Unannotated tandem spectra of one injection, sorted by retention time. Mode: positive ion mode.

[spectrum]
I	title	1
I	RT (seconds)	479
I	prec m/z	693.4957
59.0629: 48%
311.2352: 11%
321.2079: 20%
339.2207: 10%
341.3048: 100%
355.2870: 12%
361.0257: 8%
380.2889: 8%
385.2723: 15%
429.0855: 8%
431.0861: 14%
548.4678: 9%
576.5139: 10%
616.1710: 15%
633.4760: 39%
651.5366: 12%
653.5524: 55%
669.5482: 18%
676.5480: 29%
686.2018: 66%
686.5698: 76%
693.4935: 78%

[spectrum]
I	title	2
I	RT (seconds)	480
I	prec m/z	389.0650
116.9679: 12%
134.9777: 2%
152.9886: 2%
195.0359: 100%
329.0064: 2%
371.0545: 21%
387.2911: 5%
389.0644: 5%

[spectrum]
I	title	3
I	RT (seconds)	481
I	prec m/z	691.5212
313.2514: 4%
315.2656: 5%
339.2896: 18%
341.3043: 19%
357.0666: 3%
358.0641: 4%
361.0228: 9%
367.3265: 4%
379.2835: 7%
387.2869: 7%
389.3062: 9%
431.0850: 10%
432.0831: 3%
433.0849: 11%
653.5508: 28%
662.5807: 9%
671.5594: 53%
678.5677: 14%
678.6517: 6%
688.1993: 100%
688.5869: 69%
691.5222: 31%

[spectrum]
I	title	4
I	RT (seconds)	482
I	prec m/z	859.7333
184.0723: 27%
238.9984: 2%
367.3210: 10%
385.2706: 2%
439.3389: 2%
551.4996: 2%
653.5480: 4%
660.5995: 2%
671.5534: 3%
677.5490: 2%
677.5758: 2%
688.2011: 5%
688.5779: 4%
691.1517: 1%
691.4869: 2%
691.5288: 8%
691.5973: 2%
695.5645: 4%
712.2278: 2%
712.5862: 16%
801.6815: 100%
859.7284: 22%

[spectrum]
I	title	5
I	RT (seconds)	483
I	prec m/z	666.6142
203.1767: 1%
259.2041: 2%
269.2252: 3%
287.2388: 9%
311.2937: 20%
341.3033: 15%
342.3109: 1%
343.3095: 2%
344.3151: 2%
361.2718: 3%
365.3321: 1%
379.2821: 3%
551.5031: 2%
627.5125: 2%
627.5404: 4%
631.5513: 2%
643.5289: 11%
645.5455: 100%
648.5466: 1%
648.6285: 3%
649.5562: 2%
657.5049: 81%

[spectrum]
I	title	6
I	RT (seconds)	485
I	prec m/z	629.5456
250.2536: 2%
252.2701: 2%
262.2525: 26%
263.2557: 20%
264.2681: 23%
265.2715: 18%
269.2267: 3%
280.2614: 4%
281.2679: 3%
282.2829: 3%
283.2817: 2%
285.2763: 3%
287.2399: 5%
295.2446: 2%
313.2515: 6%
341.3059: 100%
361.2726: 2%
387.2874: 7%
389.3029: 3%
599.6031: 3%
611.5388: 8%
611.5944: 12%

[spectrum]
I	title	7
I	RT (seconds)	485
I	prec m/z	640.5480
262.2525: 12%
263.2548: 9%
264.2688: 10%
265.2712: 7%
337.2733: 11%
338.2768: 24%
339.2817: 22%
340.2934: 8%
341.3043: 34%
342.3090: 27%
343.3116: 19%
369.3009: 3%
381.3002: 6%
387.2917: 3%
521.4556: 3%
599.5980: 3%
604.5428: 6%
605.5408: 92%
611.5355: 3%
611.6017: 8%
623.5519: 7%
629.6030: 100%

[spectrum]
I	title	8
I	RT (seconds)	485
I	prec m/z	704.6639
59.0637: 13%
184.0732: 1%
262.2506: 1%
264.2704: 1%
313.2726: 1%
341.3096: 1%
383.3140: 1%
384.3186: 1%
392.2905: 1%
563.5366: 1%
598.4864: 1%
605.5414: 2%
628.6057: 4%
629.5611: 1%
629.6012: 1%
640.5815: 1%
644.5265: 1%
646.6124: 1%
667.5256: 46%
667.6371: 3%
704.6663: 100%

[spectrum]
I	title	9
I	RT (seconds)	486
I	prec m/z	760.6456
184.0734: 100%
185.0759: 3%
368.3231: 3%
381.3018: 3%
407.3163: 19%
431.3183: 3%
623.5010: 7%
643.5250: 4%
667.5282: 3%
704.6629: 16%
711.5590: 6%
728.5818: 75%
758.1818: 3%

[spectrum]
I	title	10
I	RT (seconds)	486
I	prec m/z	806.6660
184.0733: 25%
264.2679: 1%
623.4985: 2%
728.5845: 2%
747.4910: 2%
760.5843: 100%
806.6689: 30%

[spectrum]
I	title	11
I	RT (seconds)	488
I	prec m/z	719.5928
59.0636: 15%
184.0743: 2%
319.1947: 2%
341.3070: 2%
387.2954: 2%
578.5228: 2%
591.5399: 1%
628.5317: 1%
628.6030: 19%
646.5428: 2%
646.6133: 2%
650.6415: 3%
653.5507: 2%
653.6353: 1%
659.4900: 3%
668.5322: 12%
668.5968: 23%
668.6632: 3%
671.5545: 25%
693.5429: 39%
693.6654: 1%
719.5864: 100%

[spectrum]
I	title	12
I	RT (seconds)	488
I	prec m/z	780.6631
164.0083: 3%
184.0729: 11%
264.2683: 15%
389.3053: 6%
481.3881: 4%
575.5041: 3%
597.4869: 14%
600.6087: 6%
603.5381: 3%
618.6172: 3%
628.5994: 6%
639.5676: 5%
659.4935: 4%
668.5299: 4%
668.5959: 10%
671.5581: 9%
693.5439: 16%
719.5854: 100%
721.4774: 17%
737.5439: 12%
745.6360: 3%
780.6679: 88%

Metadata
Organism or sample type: Rattus norvegicus
Preparation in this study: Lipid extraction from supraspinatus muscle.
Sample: health: rotator cuff tear; material: supraspinatus muscle; time: 60 days after surgery; setting: right shoulder
Title: Metabolomics Workbench ST000666 - GNPS - Rat Rotator Cuff Lipidomics
Keywords: Metabolomics Workbench, ST000666, MS analysis
MassIVE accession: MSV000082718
